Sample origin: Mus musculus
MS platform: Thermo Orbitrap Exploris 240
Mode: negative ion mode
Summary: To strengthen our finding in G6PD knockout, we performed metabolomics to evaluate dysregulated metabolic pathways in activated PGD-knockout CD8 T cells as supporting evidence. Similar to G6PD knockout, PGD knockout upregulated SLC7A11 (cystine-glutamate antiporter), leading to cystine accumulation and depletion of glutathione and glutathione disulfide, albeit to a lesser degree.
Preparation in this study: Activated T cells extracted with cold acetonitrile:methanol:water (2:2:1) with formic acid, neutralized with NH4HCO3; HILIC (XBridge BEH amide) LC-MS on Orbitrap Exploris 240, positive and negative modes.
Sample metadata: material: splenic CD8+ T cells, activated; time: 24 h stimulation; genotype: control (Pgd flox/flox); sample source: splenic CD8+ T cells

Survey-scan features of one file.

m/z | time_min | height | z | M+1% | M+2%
630.343 | 2.84 | 4.7e4 | - | - | -
457.235 | 2.84 | 4.4e4 | - | - | -
610.373 | 2.84 | 4.4e4 | - | - | -
171.066 | 2.84 | 4.1e4 | - | - | -
714.509 | 2.84 | 3.7e4 | - | - | -
842.556 | 2.85 | 4.9e5 | 1 | 47 | -
792.540 | 2.85 | 3.1e5 | 1 | 46 | -
480.309 | 2.85 | 3.1e5 | 1 | 21 | -
868.572 | 2.85 | 2.8e5 | 1 | 59 | -
554.347 | 2.85 | 2.6e5 | 1 | 26 | -
570.342 | 2.85 | 2.1e5 | 1 | 29 | -
202.079 | 2.85 | 2.0e5 | - | - | -
133.087 | 2.85 | 1.9e5 | - | - | -
866.556 | 2.85 | 1.9e5 | 1 | 56 | -
582.378 | 2.85 | 1.9e5 | 1 | 26 | -
409.235 | 2.85 | 1.7e5 | 1 | 19 | -
766.523 | 2.85 | 1.4e5 | - | - | -
598.373 | 2.85 | 9.3e4 | - | - | -
547.283 | 2.85 | 7.7e4 | 1 | 35 | -
894.587 | 2.85 | 7.4e4 | 1 | 49 | -
676.196 | 2.85 | 7.4e4 | 2 | 70 | -
540.331 | 2.85 | 7.2e4 | - | - | -
91.939 | 2.85 | 6.6e4 | - | - | -
892.572 | 2.85 | 6.3e4 | 1 | 74 | -
119.952 | 2.85 | 5.8e4 | - | - | -
596.357 | 2.85 | 5.2e4 | - | - | -
885.551 | 2.85 | 4.4e4 | - | - | -
580.326 | 2.85 | 4.3e4 | - | - | -
814.525 | 2.85 | 4.2e4 | - | - | -
554.311 | 2.85 | 4.1e4 | - | - | -
178.874 | 2.85 | 4.0e4 | - | - | -
208.884 | 2.85 | 3.8e4 | - | - | -
841.545 | 2.85 | 3.7e4 | - | - | -
89.024 | 2.87 | 8.4e5 | - | - | -
818.556 | 2.87 | 2.7e5 | 1 | 51 | -
844.571 | 2.87 | 2.1e5 | 1 | 55 | -
267.748 | 2.87 | 1.1e5 | - | - | -
166.984 | 2.87 | 7.3e4 | - | - | -
806.556 | 2.87 | 6.8e4 | - | - | -
856.572 | 2.87 | 5.8e4 | - | - | -
269.746 | 2.88 | 8.1e4 | - | - | -
301.767 | 2.88 | 6.4e4 | - | - | -
896.603 | 2.88 | 5.8e4 | - | - | -
205.832 | 2.88 | 5.3e4 | - | - | -
832.572 | 2.88 | 4.2e4 | - | - | -
766.541 | 2.90 | 1.8e5 | - | - | -
218.828 | 2.90 | 8.4e4 | - | - | -
303.766 | 2.90 | 8.3e4 | - | - | -
265.750 | 2.90 | 6.0e4 | - | - | -
868.608 | 2.90 | 4.0e4 | - | - | -
305.764 | 2.92 | 5.1e4 | - | - | -
134.866 | 2.92 | 5.1e4 | - | - | -
310.733 | 2.92 | 4.3e4 | - | - | -
75.010 | 2.93 | 5.8e5 | - | - | -
216.830 | 2.93 | 5.7e5 | - | - | -
119.017 | 2.93 | 5.0e5 | - | - | -
767.546 | 2.95 | 9.8e4 | - | - | -
136.863 | 2.95 | 6.0e4 | - | - | -
312.731 | 2.96 | 7.6e4 | - | - | -
226.801 | 2.96 | 3.6e4 | - | - | -
816.577 | 2.98 | 5.5e4 | - | - | -
371.058 | 2.98 | 3.9e4 | - | - | -
842.592 | 2.98 | 3.7e4 | - | - | -
641.091 | 2.98 | 3.7e4 | - | - | -
223.798 | 2.99 | 8.4e5 | 1 | 7 | -
870.588 | 2.99 | 1.8e5 | 1 | 60 | -
790.562 | 2.99 | 5.1e4 | 1 | 57 | -
780.540 | 2.99 | 3.8e4 | - | - | -
262.579 | 3.01 | 7.7e4 | 2 | 24 | -
132.868 | 3.02 | 5.5e5 | - | - | -
98.967 | 3.02 | 5.3e5 | - | - | -
127.897 | 3.02 | 4.2e5 | - | - | -
134.895 | 3.02 | 2.9e5 | - | - | -
91.022 | 3.02 | 2.7e5 | - | - | -
448.306 | 3.02 | 1.1e5 | 1 | 46 | -
307.103 | 3.02 | 8.2e4 | - | - | -
307.101 | 3.02 | 6.5e4 | - | - | -
372.102 | 3.02 | 5.3e4 | - | - | -
355.054 | 3.02 | 4.2e4 | - | - | -
136.863 | 3.04 | 1.5e5 | - | - | -
530.302 | 3.04 | 5.3e4 | - | - | -
872.599 | 3.04 | 4.2e4 | 1 | 62 | -
342.095 | 3.06 | 3.0e5 | - | - | -
279.081 | 3.06 | 2.3e5 | - | - | -
178.051 | 3.06 | 1.7e5 | - | - | -
763.562 | 3.06 | 7.4e4 | 1 | 46 | -
365.069 | 3.06 | 4.1e4 | - | - | -
819.595 | 3.06 | 3.9e4 | - | - | -
108.996 | 3.09 | 2.1e5 | - | - | -
197.808 | 3.09 | 1.0e5 | - | - | -
195.811 | 3.09 | 8.4e4 | - | - | -
834.588 | 3.09 | 3.8e4 | 1 | 55 | -
685.201 | 3.10 | 2.5e5 | 1 | 37 | -
136.863 | 3.12 | 1.3e5 | - | - | -
342.597 | 3.12 | 8.7e4 | - | - | -
71.012 | 3.12 | 5.8e4 | - | - | -
342.075 | 3.12 | 4.7e4 | - | - | -
297.135 | 3.12 | 3.8e4 | - | - | -
73.030 | 3.14 | 4.2e5 | - | - | -
146.966 | 3.17 | 1.7e5 | - | - | -
